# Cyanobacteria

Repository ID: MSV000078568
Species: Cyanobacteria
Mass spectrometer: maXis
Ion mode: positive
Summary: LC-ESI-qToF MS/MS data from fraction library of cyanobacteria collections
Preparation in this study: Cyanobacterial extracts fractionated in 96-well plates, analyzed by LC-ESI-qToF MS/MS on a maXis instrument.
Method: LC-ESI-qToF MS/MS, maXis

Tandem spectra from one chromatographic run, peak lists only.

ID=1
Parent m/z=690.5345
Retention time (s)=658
Peak	MZ	RA
1	136.057	48
2	150.077	49
3	226.952	64
4	686.800	476
5	687.135	999
6	687.472	480
7	687.576	48
8	687.803	409
9	688.134	138
10	688.460	50
11	690.537	104
$$$$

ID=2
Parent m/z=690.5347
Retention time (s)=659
Peak	MZ	RA
1	226.947	42
2	686.467	118
3	686.797	464
4	687.135	999
5	687.350	46
6	687.467	697
7	687.645	41
8	687.800	300
9	688.137	157
10	688.464	112
11	690.525	90
$$$$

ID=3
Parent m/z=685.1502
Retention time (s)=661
Peak	MZ	RA
1	116.068	882
2	186.117	832
3	226.955	799
4	302.710	966
5	324.266	999
6	325.216	866
7	344.910	899
8	369.243	799
9	371.238	916
10	414.774	783
11	426.287	832
12	525.342	832
13	525.857	899
14	612.464	882
15	640.409	932
16	640.927	783
17	658.695	766
18	667.808	882
19	680.134	932
20	681.273	816
21	683.454	783
22	683.496	816
$$$$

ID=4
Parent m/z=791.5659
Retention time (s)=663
Peak	MZ	RA
1	127.032	97
2	184.890	95
3	201.134	95
4	201.956	92
5	217.989	97
6	226.947	243
7	252.876	178
8	376.315	92
9	404.932	92
10	456.831	90
11	457.389	92
12	495.472	116
13	497.299	120
14	510.325	95
15	511.316	290
16	511.382	95
17	512.346	92
18	515.907	110
19	590.855	107
20	732.782	97
21	770.539	97
22	791.563	999
$$$$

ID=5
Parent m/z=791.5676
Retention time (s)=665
Peak	MZ	RA
1	115.035	93
2	199.023	109
3	226.952	326
4	320.870	87
5	328.297	89
6	342.285	95
7	362.924	87
8	430.907	89
9	437.286	87
10	441.295	102
11	515.926	89
12	520.080	87
13	537.508	87
14	660.589	95
15	745.537	89
16	765.852	89
17	788.500	106
18	788.609	106
19	788.858	113
20	789.515	89
21	789.600	206
22	791.564	999
$$$$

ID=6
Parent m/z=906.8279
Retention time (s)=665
Peak	MZ	RA
1	158.963	314
2	226.951	999
3	242.934	128
4	294.941	130
5	331.309	90
6	362.927	294
7	430.910	128
8	441.288	82
9	442.881	90
10	469.321	90
11	488.770	90
12	494.567	162
13	498.896	132
14	565.394	92
15	566.885	84
16	569.961	100
17	586.226	90
18	634.874	214
19	677.578	86
20	702.858	132
21	777.549	104
22	837.567	90
$$$$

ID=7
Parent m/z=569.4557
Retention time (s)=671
Peak	MZ	RA
1	90.978	56
2	158.963	84
3	163.146	46
4	226.949	234
5	270.161	50
6	287.127	53
7	294.878	49
8	294.933	64
9	296.946	47
10	337.275	44
11	340.952	43
12	344.789	47
13	362.343	46
14	362.926	179
15	430.913	75
16	431.926	89
17	515.241	43
18	524.345	46
19	531.474	47
20	538.301	43
21	566.612	62
22	569.453	999
$$$$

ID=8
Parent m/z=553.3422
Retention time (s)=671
Peak	MZ	RA
1	385.151	60
2	441.218	74
3	442.217	83
4	497.279	999
5	498.282	448
6	498.354	46
7	499.292	79
8	515.285	41
9	550.630	42
10	553.341	76
$$$$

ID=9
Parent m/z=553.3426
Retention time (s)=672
Peak	MZ	RA
1	170.986	43
2	385.150	58
3	420.881	53
4	441.218	79
5	488.804	42
6	497.280	999
7	497.345	57
8	498.281	415
9	499.283	128
10	500.281	62
11	550.619	59
$$$$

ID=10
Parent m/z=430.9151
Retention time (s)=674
Peak	MZ	RA
1	101.003	76
2	158.964	116
3	165.096	51
4	184.892	55
5	226.951	999
6	226.990	51
7	227.968	76
8	228.953	69
9	252.879	62
10	293.894	49
11	311.296	59
12	367.151	53
13	382.841	59
14	428.297	58
15	428.339	45
16	428.728	53
17	429.320	70
$$$$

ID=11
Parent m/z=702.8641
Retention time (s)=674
Peak	MZ	RA
1	158.964	317
2	226.949	999
3	229.150	102
4	282.310	83
5	294.935	93
6	362.925	189
7	371.178	82
8	379.320	102
9	430.912	549
10	431.919	193
11	467.127	87
12	494.562	124
13	495.569	80
14	498.903	120
15	506.918	82
16	566.878	120
17	567.832	78
18	568.907	87
19	569.447	187
20	570.462	184
21	700.800	89
22	702.860	100
$$$$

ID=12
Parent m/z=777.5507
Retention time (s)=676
Peak	MZ	RA
1	158.963	62
2	233.160	48
3	264.265	73
4	297.271	47
5	359.152	54
6	472.914	48
7	472.962	47
8	494.586	76
9	496.331	73
10	497.310	63
11	521.312	126
12	522.601	84
13	604.429	49
14	617.130	50
15	658.753	47
16	686.813	54
17	695.474	50
18	710.386	49
19	775.439	47
20	775.540	69
21	775.891	54
22	777.547	999
$$$$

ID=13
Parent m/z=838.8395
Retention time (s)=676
Peak	MZ	RA
1	153.919	93
2	158.963	211
3	226.950	999
4	227.950	122
5	294.940	188
6	362.926	166
7	430.917	177
8	498.904	113
9	499.903	84
10	501.002	98
11	510.338	87
12	558.923	93
13	564.442	84
14	566.897	120
15	634.865	148
16	637.910	87
17	702.864	293
18	770.833	109
19	773.532	84
20	787.660	87
21	836.534	109
22	838.839	84
$$$$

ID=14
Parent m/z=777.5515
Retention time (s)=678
Peak	MZ	RA
1	118.127	73
2	158.964	82
3	226.949	103
4	239.244	64
5	337.272	56
6	362.915	85
7	378.917	58
8	475.323	57
9	497.308	115
10	503.138	56
11	523.313	64
12	556.751	59
13	641.428	64
14	686.125	64
15	687.127	73
16	726.394	65
17	747.427	56
18	774.515	83
19	774.878	85
20	775.543	72
21	775.897	67
22	777.548	999
$$$$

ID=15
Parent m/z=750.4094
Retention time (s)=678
Peak	MZ	RA
1	226.952	296
2	233.169	83
3	252.867	87
4	353.214	79
5	430.911	110
6	473.481	85
7	481.422	116
8	494.245	79
9	494.545	103
10	662.522	83
11	664.938	89
12	687.487	99
13	695.343	87
14	709.381	999
15	710.382	529
16	711.380	554
17	712.389	170
18	736.687	93
19	746.843	203
20	747.516	105
21	747.668	85
22	747.851	201
$$$$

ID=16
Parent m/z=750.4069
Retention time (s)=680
Peak	MZ	RA
1	135.123	77
2	191.106	76
3	226.950	130
4	259.082	83
5	293.283	85
6	430.915	100
7	495.571	97
8	497.311	125
9	637.668	88
10	645.148	81
11	694.351	120
12	709.379	999
13	710.252	76
14	710.384	502
15	710.735	79
16	711.380	527
17	711.977	81
18	712.380	196
19	746.692	120
20	746.829	134
21	747.504	100
22	747.846	183
$$$$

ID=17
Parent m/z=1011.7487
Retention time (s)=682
Peak	MZ	RA
1	119.104	42
2	226.950	140
3	227.960	42
4	341.262	42
5	346.827	47
6	362.925	71
7	390.783	48
8	392.070	53
9	430.913	95
10	537.275	42
11	566.858	54
12	587.520	42
13	710.677	43
14	735.535	66
15	736.886	53
16	755.515	108
17	756.503	48
18	777.533	48
19	984.717	44
20	1009.849	49
21	1010.186	47
22	1011.748	999
$$$$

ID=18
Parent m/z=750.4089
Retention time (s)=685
Peak	MZ	RA
1	709.379	999
2	710.381	439
3	711.378	475
4	712.383	214
5	713.382	43
6	750.406	46
$$$$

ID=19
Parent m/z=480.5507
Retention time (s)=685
Peak	MZ	RA
1	107.088	52
2	133.113	45
3	183.170	40
4	228.271	40
5	242.279	55
6	256.270	53
7	256.297	46
8	439.142	45
9	441.297	104
10	442.290	89
11	476.312	46
12	478.778	51
13	480.546	999
$$$$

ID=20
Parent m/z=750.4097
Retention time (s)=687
Peak	MZ	RA
1	709.378	999
2	710.381	499
3	711.378	533
4	712.380	259
5	713.384	49
6	750.405	55
$$$$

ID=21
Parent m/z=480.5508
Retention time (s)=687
Peak	MZ	RA
1	242.282	60
2	254.270	37
3	258.090	29
4	266.139	35
5	345.897	30
6	439.121	28
7	441.126	34
8	441.295	34
9	477.464	34
10	478.534	30
11	480.548	999
$$$$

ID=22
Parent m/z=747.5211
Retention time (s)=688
Peak	MZ	RA
1	709.379	999
2	710.380	436
3	711.378	275
$$$$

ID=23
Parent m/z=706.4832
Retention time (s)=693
Peak	MZ	RA
1	226.951	346
2	306.202	137
3	362.923	207
4	362.958	111
5	373.295	131
6	401.228	118
7	417.203	120
8	418.220	109
9	430.911	361
10	494.561	122
11	561.354	118
12	566.883	313
13	569.448	213
14	606.899	124
15	686.794	213
16	687.138	216
17	687.786	113
18	688.146	111
19	704.428	120
20	704.569	139
21	704.804	170
22	706.483	999
$$$$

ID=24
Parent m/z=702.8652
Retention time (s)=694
Peak	MZ	RA
1	158.965	519
2	226.950	999
3	233.178	124
4	247.827	126
5	265.169	145
6	294.940	131
7	295.928	141
8	345.157	192
9	346.157	124
10	361.325	121
11	362.923	463
12	430.911	754
13	431.912	158
14	459.976	121
15	494.556	199
16	498.897	230
17	566.891	252
18	569.455	153
19	612.412	165
20	634.892	155
21	699.012	148
22	700.535	136
$$$$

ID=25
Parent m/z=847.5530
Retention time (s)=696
Peak	MZ	RA
1	158.965	105
2	226.953	258
3	313.273	145
4	330.248	93
5	362.928	120
6	381.281	99
7	453.346	97
8	474.387	99
9	497.304	167
10	499.245	93
11	574.306	114
12	711.830	114
13	777.553	93
14	779.561	999
15	780.568	305
16	781.570	270
17	781.636	99
18	801.526	134
19	805.606	116
20	811.693	99
21	822.011	107
22	845.531	116
$$$$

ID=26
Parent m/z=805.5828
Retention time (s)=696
Peak	MZ	RA
1	146.122	92
2	158.965	186
3	226.951	291
4	239.084	98
5	265.247	94
6	282.317	103
7	296.370	124
8	296.870	113
9	352.833	96
10	362.923	150
11	430.918	152
12	434.941	96
13	498.901	122
14	501.333	94
15	552.397	90
16	563.469	116
17	567.887	111
18	709.389	128
19	711.395	130
20	735.500	158
21	803.544	105
22	805.581	999
$$$$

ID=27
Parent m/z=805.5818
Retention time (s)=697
Peak	MZ	RA
1	158.971	43
2	226.951	77
3	283.037	44
4	305.161	62
5	339.286	96
6	340.310	55
7	420.833	48
8	430.913	67
9	432.910	44
10	487.371	44
11	497.232	56
12	523.324	190
13	524.328	59
14	566.883	69
15	604.577	58
16	709.363	49
17	710.375	51
18	749.497	55
19	801.620	45
20	802.538	66
21	802.717	61
22	805.579	999
$$$$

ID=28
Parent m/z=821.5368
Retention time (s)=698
Peak	MZ	RA
1	226.941	87
2	259.083	83
3	313.273	87
4	376.250	91
5	377.242	98
6	439.265	89
7	497.306	148
8	523.871	104
9	537.318	83
10	538.296	91
11	592.506	91
12	649.433	85
13	667.744	89
14	708.538	93
15	750.529	85
16	753.547	999
17	753.808	89
18	754.431	87
19	754.555	435
20	755.547	102
21	759.564	102
22	821.528	112
$$$$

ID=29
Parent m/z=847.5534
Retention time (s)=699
Peak	MZ	RA
1	259.079	43
2	299.067	41
3	497.308	151
4	498.309	94
5	523.317	62
6	779.565	999
7	780.569	465
8	781.572	166
9	801.550	64
$$$$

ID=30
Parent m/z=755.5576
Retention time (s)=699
Peak	MZ	RA
1	313.273	66
2	497.309	287
3	498.308	82
4	499.318	40
5	695.348	40
6	696.346	55
7	710.382	218
8	711.381	568
9	712.380	467
10	713.382	118
11	753.549	999
12	755.556	207
$$$$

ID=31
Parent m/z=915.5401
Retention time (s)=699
Peak	MZ	RA
1	221.141	50
2	239.238	44
3	339.280	53
4	346.287	46
5	358.369	49
6	362.927	52
7	409.281	49
8	494.566	210
9	495.571	60
10	497.308	121
11	614.498	46
12	630.457	45
13	642.452	49
14	776.612	46
15	777.999	51
16	779.568	999
17	779.684	45
18	780.566	694
19	781.561	141
20	782.570	50
21	911.610	75
22	915.553	58
$$$$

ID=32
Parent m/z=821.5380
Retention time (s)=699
Peak	MZ	RA
1	194.117	87
2	227.055	115
3	264.273	98
4	299.079	84
5	317.203	84
6	362.931	93
7	363.925	95
8	494.568	98
9	497.302	186
10	531.249	91
11	563.464	93
12	581.315	98
13	583.904	89
14	591.499	84
15	593.461	89
16	753.547	999
17	754.550	357
18	754.797	146
19	755.554	171
20	806.015	91
21	819.560	140
22	819.642	91
$$$$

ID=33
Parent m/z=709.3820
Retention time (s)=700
Peak	MZ	RA
1	158.973	54
2	313.196	46
3	495.277	57
4	644.548	44
5	672.525	48
6	682.461	55
7	686.797	80
8	701.766	64
9	705.490	46
10	706.148	666
11	706.271	72
12	706.317	51
13	706.482	856
14	706.553	72
15	706.726	51
16	706.818	999
17	706.925	76
18	707.008	83
19	707.150	555
20	707.340	63
21	707.482	319
22	707.829	71
$$$$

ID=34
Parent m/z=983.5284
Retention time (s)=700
Peak	MZ	RA
1	158.962	117
2	173.135	99
3	226.953	162
4	259.076	170
5	335.214	93
6	346.295	108
7	357.119	91
8	494.566	130
9	497.313	175
10	537.292	130
11	563.318	225
12	589.468	123
13	651.860	93
14	779.562	999
15	780.564	509
16	781.567	225
17	781.634	136
18	801.539	149
19	847.540	136
20	937.524	283
21	938.518	201
22	980.720	91
$$$$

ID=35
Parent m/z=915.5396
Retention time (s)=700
Peak	MZ	RA
1	252.968	41
2	264.185	41
3	494.565	137
4	497.310	135
5	523.312	69
6	779.439	41
7	779.566	999
8	779.659	51
9	780.567	269
10	781.564	177
11	782.563	55
12	913.619	42
13	913.664	56
$$$$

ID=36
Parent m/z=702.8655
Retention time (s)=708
Peak	MZ	RA
1	97.065	212
2	186.120	225
3	226.951	999
4	244.159	230
5	267.174	438
6	286.856	252
7	302.207	402
8	306.208	256
9	325.221	225
10	351.223	274
11	351.724	230
12	362.923	305
13	364.247	239
14	379.243	274
15	429.285	256
16	430.914	464
17	506.342	234
18	583.278	261
19	605.403	256
20	669.436	230
21	699.548	252
22	700.618	265
$$$$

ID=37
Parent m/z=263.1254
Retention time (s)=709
Peak	MZ	RA
1	172.000	33
2	221.147	35
3	242.868	48
4	252.874	35
5	261.028	39
6	261.100	35
7	261.132	149
8	263.125	999
$$$$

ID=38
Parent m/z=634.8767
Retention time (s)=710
Peak	MZ	RA
1	158.966	190
2	176.065	119
3	226.950	487
4	227.953	109
5	249.175	91
6	294.951	164
7	350.374	97
8	362.926	999
9	363.934	146
10	430.912	647
11	430.954	192
12	432.915	150
13	488.577	105
14	569.376	144
15	569.449	113
16	609.751	119
17	614.079	95
18	630.333	89
19	631.491	101
20	632.497	158
21	632.549	150
22	633.280	113
$$$$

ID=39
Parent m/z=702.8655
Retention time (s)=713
Peak	MZ	RA
1	226.952	999
2	244.161	214
3	247.826	130
4	248.168	133
5	369.911	135
6	371.241	173
7	383.264	203
8	402.949	140
9	430.797	130
10	430.917	151
11	467.323	130
12	484.324	133
13	494.564	162
14	496.314	137
15	498.902	169
16	566.884	151
17	634.398	151
18	657.382	144
19	678.113	140
20	699.574	421
21	699.849	137
22	700.578	200
$$$$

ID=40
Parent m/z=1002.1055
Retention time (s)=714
Peak	MZ	RA
1	226.952	165
2	299.066	158
3	376.200	257
4	493.259	163
5	494.565	742
6	495.572	467
7	537.248	999
8	538.254	199
9	562.257	179
10	566.324	277
11	608.255	158
12	624.332	220
13	652.319	167
14	683.349	209
15	684.354	316
16	710.338	188
17	801.546	176
18	815.546	775
19	816.554	284
20	885.558	209
21	886.553	291
22	902.641	188
$$$$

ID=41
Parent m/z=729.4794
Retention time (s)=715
Peak	MZ	RA
1	226.948	60
2	685.437	999
3	686.437	890
4	687.441	348
5	688.444	48
6	706.149	113
7	706.484	125
8	706.823	87
9	707.495	57
10	726.450	44
11	727.517	58
$$$$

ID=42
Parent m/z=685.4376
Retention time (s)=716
Peak	MZ	RA
1	685.438	999
2	685.559	5
$$$$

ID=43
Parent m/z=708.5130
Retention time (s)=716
Peak	MZ	RA
1	439.202	45
2	495.265	121
3	496.271	89
4	551.327	59
5	552.326	42
6	663.454	84
7	705.474	56
8	706.146	978
9	706.484	999
10	706.818	679
11	708.506	94
$$$$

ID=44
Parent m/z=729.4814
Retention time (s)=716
Peak	MZ	RA
1	685.436	999
2	686.439	619
3	687.442	208
4	706.154	41
5	706.813	57
$$$$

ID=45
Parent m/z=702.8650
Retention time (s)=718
Peak	MZ	RA
1	158.963	252
2	226.952	727
3	227.958	181
4	228.808	195
5	233.173	167
6	245.170	159
7	247.830	272
8	248.160	175
9	324.878	164
10	351.228	161
11	362.923	515
12	363.940	167
13	379.264	159
14	430.915	999
15	438.791	306
16	439.198	238
17	467.306	198
18	495.269	291
19	551.326	252
20	663.443	509
21	699.577	340
22	700.571	481
$$$$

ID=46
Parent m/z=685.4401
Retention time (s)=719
Peak	MZ	RA
1	664.458	6
2	685.437	999
$$$$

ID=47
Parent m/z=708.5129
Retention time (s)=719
Peak	MZ	RA
1	383.140	42
2	439.204	163
3	440.207	60
4	495.264	467
5	496.270	137
6	551.327	298
7	552.331	134
8	607.392	72
9	608.394	61
10	663.451	381
11	664.456	240
12	665.452	56
13	706.068	59
14	706.147	908
15	706.312	44
16	706.483	999
17	706.610	41
18	706.817	776
19	708.512	337
$$$$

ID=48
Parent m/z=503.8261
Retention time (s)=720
Peak	MZ	RA
1	54.041	216
2	97.101	171
3	111.114	341
4	125.128	208
5	167.178	183
6	226.953	175
7	237.275	291
8	252.868	216
9	316.186	216
10	320.857	171
11	364.671	999
12	365.178	316
13	365.692	266
14	376.195	233
15	395.226	175
16	459.269	196
17	460.240	183
18	477.274	191
19	486.225	171
20	501.331	337
21	501.389	196
22	503.824	354
$$$$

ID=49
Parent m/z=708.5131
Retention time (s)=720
Peak	MZ	RA
1	439.201	169
2	495.264	549
3	496.268	189
4	497.276	55
5	551.327	343
6	552.335	125
7	607.387	84
8	608.389	49
9	663.453	330
10	664.456	206
11	665.460	63
12	705.480	46
13	705.812	43
14	706.063	47
15	706.148	709
16	706.482	999
17	706.699	41
18	706.816	924
19	708.509	540
$$$$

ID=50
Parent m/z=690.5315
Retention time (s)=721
Peak	MZ	RA
1	164.094	165
2	686.437	659
3	687.440	999
4	688.442	291
5	690.530	138
$$$$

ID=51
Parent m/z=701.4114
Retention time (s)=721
Peak	MZ	RA
1	158.962	244
2	215.141	395
3	226.951	542
4	247.842	248
5	267.174	461
6	306.870	248
7	362.925	252
8	380.242	387
9	380.741	302
10	409.271	228
11	409.771	275
12	429.283	236
13	430.911	999
14	438.279	306
15	467.311	387
16	468.337	248
17	477.330	356
18	498.904	248
19	545.369	387
20	611.397	345
21	699.562	561
22	701.408	798
$$$$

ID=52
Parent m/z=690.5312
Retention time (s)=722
Peak	MZ	RA
1	164.092	155
2	686.438	905
3	687.441	999
4	688.444	263
5	690.527	165
$$$$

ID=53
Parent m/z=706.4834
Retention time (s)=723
Peak	MZ	RA
1	226.950	38
2	362.921	14
3	430.917	42
4	495.267	27
5	496.262	23
6	498.897	11
7	551.328	39
8	552.332	22
9	566.895	31
10	607.393	40
11	608.393	32
12	634.886	11
13	663.450	83
14	664.456	28
15	679.473	11
16	685.430	10
17	699.827	10
18	703.460	15
19	703.510	15
20	703.530	10
21	704.823	22
22	706.482	999
$$$$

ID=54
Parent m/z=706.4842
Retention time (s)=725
Peak	MZ	RA
1	226.952	25
2	408.252	13
3	430.917	24
4	431.914	16
5	495.264	28
6	496.261	20
7	498.908	18
8	551.336	29
9	552.330	16
10	566.888	34
11	568.891	20
12	607.393	44
13	608.400	18
14	632.850	13
15	663.455	74
16	664.453	27
17	702.411	14
18	703.443	28
19	703.524	14
20	704.500	23
21	704.825	41
22	706.485	999
$$$$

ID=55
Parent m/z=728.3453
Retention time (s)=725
Peak	MZ	RA
1	685.437	999
2	686.440	479
3	687.447	116
$$$$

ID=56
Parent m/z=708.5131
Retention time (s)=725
Peak	MZ	RA
1	495.264	106
2	496.272	48
3	551.321	75
4	552.336	50
5	607.395	47
6	663.460	101
7	664.456	74
8	706.151	710
9	706.485	999
10	706.818	955
11	708.511	134
$$$$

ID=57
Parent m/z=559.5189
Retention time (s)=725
Peak	MZ	RA
1	133.081	51
2	218.920	44
3	226.953	74
4	239.888	47
5	286.918	60
6	332.310	50
7	421.904	47
8	486.841	46
9	489.000	67
10	499.802	58
11	556.453	50
12	557.439	93
13	559.518	999
$$$$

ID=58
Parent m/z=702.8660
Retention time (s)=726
Peak	MZ	RA
1	158.963	259
2	226.951	530
3	302.709	175
4	303.204	160
5	331.203	188
6	362.925	287
7	400.268	160
8	409.269	188
9	430.915	999
10	438.785	175
11	447.292	233
12	467.811	294
13	494.579	265
14	495.261	223
15	498.902	160
16	566.886	163
17	603.405	179
18	663.457	278
19	666.430	172
20	689.448	179
21	699.577	198
22	699.755	195
$$$$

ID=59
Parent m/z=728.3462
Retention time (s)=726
Peak	MZ	RA
1	685.438	999
2	686.441	487
3	687.444	128
4	706.147	53
5	706.482	101
$$$$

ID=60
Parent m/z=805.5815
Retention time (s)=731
Peak	MZ	RA
1	131.032	86
2	146.117	538
3	147.129	86
4	208.095	110
5	226.950	194
6	240.251	102
7	275.160	84
8	323.275	94
9	364.673	96
10	369.313	88
11	412.120	92
12	430.905	165
13	450.819	86
14	495.560	92
15	497.316	98
16	523.317	102
17	673.069	104
18	699.547	104
19	740.506	92
20	802.551	181
21	802.717	145
22	805.580	999
$$$$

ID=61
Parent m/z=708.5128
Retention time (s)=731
Peak	MZ	RA
1	226.950	43
2	292.779	47
3	325.217	43
4	409.272	43
5	494.571	63
6	495.266	91
7	496.271	54
8	551.327	96
9	552.343	50
10	603.343	44
11	635.363	46
12	664.461	61
13	698.826	47
14	705.474	72
15	705.714	54
16	705.889	49
17	706.145	621
18	706.247	49
19	706.421	47
20	706.480	999
21	706.813	475
22	708.509	62
$$$$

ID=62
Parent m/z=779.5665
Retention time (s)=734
Peak	MZ	RA
1	122.105	90
2	182.049	48
3	183.076	70
4	200.946	59
5	264.271	48
6	265.255	59
7	266.247	55
8	340.288	61
9	355.234	52
10	497.311	221
11	498.314	134
12	499.327	57
13	504.324	54
14	510.398	50
15	523.330	121
16	582.507	58
17	599.516	52
18	654.211	54
19	777.455	53
20	777.576	58
21	777.627	80
22	779.565	999
$$$$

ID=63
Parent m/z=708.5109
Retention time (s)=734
Peak	MZ	RA
1	203.067	58
2	219.181	58
3	226.951	62
4	313.281	64
5	408.276	58
6	439.195	86
7	495.268	186
8	496.329	72
9	523.859	65
10	551.322	88
11	562.521	67
12	564.373	72
13	569.487	62
14	603.399	72
15	663.454	198
16	705.178	77
17	705.489	88
18	705.835	61
19	706.149	999
20	706.487	697
21	706.818	813
22	706.981	62
$$$$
